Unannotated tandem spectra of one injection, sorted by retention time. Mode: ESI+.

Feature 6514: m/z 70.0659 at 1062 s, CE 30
strong (>30%): 70.066
weak (<5%): 53.003 55.055 68.050

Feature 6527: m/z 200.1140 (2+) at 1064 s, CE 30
strong (>30%): 200.114
medium (5-30%): 84.081 123.081 129.102 141.066 183.087 198.185
weak (<5%): 60.056 69.071 70.066 72.081 74.097 85.065 95.086 111.081 114.091 121.101 124.084 128.143 141.000 141.054 142.069 154.159 158.092 181.097 181.122 198.149 254.124

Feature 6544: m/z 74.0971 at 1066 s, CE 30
strong (>30%): 74.097
weak (<5%): 55.055 72.081

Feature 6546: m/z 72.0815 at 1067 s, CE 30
strong (>30%): 72.081
medium (5-30%): 55.055 57.058 70.066
weak (<5%): 53.039 56.050 56.058

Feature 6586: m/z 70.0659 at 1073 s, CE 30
strong (>30%): 70.066
weak (<5%): 53.039 68.050

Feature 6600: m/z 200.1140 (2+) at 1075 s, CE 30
strong (>30%): 200.114
medium (5-30%): 84.081 123.081 129.102 141.066 183.088 198.185
weak (<5%): 69.071 70.066 72.081 74.097 84.045 86.097 97.065 100.076 111.117 128.143 141.054 153.102 154.159 158.092 181.097 181.122 198.149 202.130 254.124 271.151 272.135

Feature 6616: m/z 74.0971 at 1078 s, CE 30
strong (>30%): 74.097
weak (<5%): 55.055 72.081

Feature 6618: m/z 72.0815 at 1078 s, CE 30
strong (>30%): 72.081
medium (5-30%): 55.055 57.058 70.066
weak (<5%): 53.039 56.050 56.058

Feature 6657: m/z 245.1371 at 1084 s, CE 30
strong (>30%): 185.092
medium (5-30%): 155.081 184.108 186.095 214.130 227.113
weak (<5%): 60.056 157.097 197.103 202.118 226.130 228.118

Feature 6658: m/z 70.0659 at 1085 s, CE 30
strong (>30%): 70.066
weak (<5%): 53.003 53.039 68.050

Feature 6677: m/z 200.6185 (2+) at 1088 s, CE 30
strong (>30%): 84.081 129.102 141.066 183.087 202.129 272.135
medium (5-30%): 70.066 72.081 74.097 85.065 86.097 115.087 123.080 128.143 141.054 143.081 153.102 154.159 156.048 157.108 158.092 178.957 185.103 199.108 200.619 202.180 254.124 271.151

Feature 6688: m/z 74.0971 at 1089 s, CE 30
strong (>30%): 74.097
weak (<5%): 55.055 72.081

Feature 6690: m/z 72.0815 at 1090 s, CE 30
strong (>30%): 72.081
medium (5-30%): 55.055 57.058 70.066
weak (<5%): 53.039 56.050 56.058

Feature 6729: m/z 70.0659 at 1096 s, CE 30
strong (>30%): 70.066
weak (<5%): 53.003 55.055 68.050

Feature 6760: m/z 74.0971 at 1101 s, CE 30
strong (>30%): 74.097
weak (<5%): 55.055 72.081

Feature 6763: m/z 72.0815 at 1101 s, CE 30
strong (>30%): 72.081
medium (5-30%): 55.055 57.058 70.066
weak (<5%): 53.039 56.050 56.058

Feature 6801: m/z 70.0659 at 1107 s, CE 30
strong (>30%): 70.066
weak (<5%): 53.003 53.039 55.055 68.050

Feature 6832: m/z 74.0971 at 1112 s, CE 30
strong (>30%): 74.097
weak (<5%): 55.055 72.081

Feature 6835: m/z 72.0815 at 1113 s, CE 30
strong (>30%): 72.081
medium (5-30%): 55.055
weak (<5%): 53.039 56.050 56.058 57.058 70.066

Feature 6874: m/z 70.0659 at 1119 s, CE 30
strong (>30%): 70.066
weak (<5%): 53.039 68.050

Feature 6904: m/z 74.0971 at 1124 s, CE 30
strong (>30%): 74.097
weak (<5%): 55.055 72.081

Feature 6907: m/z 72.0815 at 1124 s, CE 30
strong (>30%): 72.081
medium (5-30%): 55.055
weak (<5%): 53.039 56.050 56.058 57.058 70.066

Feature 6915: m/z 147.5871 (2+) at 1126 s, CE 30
strong (>30%): 72.081
medium (5-30%): 73.085 75.092 82.053 112.112 114.119 118.063 129.139 131.145 133.590 147.587
weak (<5%): 58.066 60.056 70.066 73.064 77.099 84.045 84.081 87.064 100.022 110.072 111.079 115.122 130.086 132.149 146.027 149.175 235.119

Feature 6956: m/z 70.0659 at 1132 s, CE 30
strong (>30%): 70.066
weak (<5%): 53.003 53.039 55.055 61.934 68.050

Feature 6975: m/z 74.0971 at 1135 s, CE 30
strong (>30%): 74.097
weak (<5%): 55.055 72.081

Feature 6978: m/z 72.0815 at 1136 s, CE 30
strong (>30%): 72.081
medium (5-30%): 55.055
weak (<5%): 53.039 56.050 56.058 57.058 70.066

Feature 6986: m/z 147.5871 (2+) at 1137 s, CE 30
strong (>30%): 72.081
medium (5-30%): 73.085 75.092 82.053 100.022 110.071 112.112 114.119 118.063 129.139 131.145 133.590 147.587
weak (<5%): 58.066 60.056 70.066 73.064 77.099 84.081 87.064 101.095 104.066 111.079 130.086 132.149 146.027 149.175 235.119

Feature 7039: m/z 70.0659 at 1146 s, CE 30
strong (>30%): 70.066
weak (<5%): 53.003 53.040 68.050

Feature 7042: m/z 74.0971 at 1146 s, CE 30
strong (>30%): 74.097
weak (<5%): 55.055 72.081

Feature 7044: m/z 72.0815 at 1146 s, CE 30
strong (>30%): 72.081
medium (5-30%): 55.055
weak (<5%): 53.039 56.050 56.058 57.058 70.066

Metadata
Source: Mus musculus gut microbiota
Instrument: Thermo Q Exactive Orbitrap
Sample: treatment: 13C-inulin; material: culture medium of fecal microbiota; method: HILIC positive mode; dose: 4 g/L; time: 24 h; matrix: Media
Dataset: Analysis of metabolites in gut microbioal culture media and microbial cells
Repository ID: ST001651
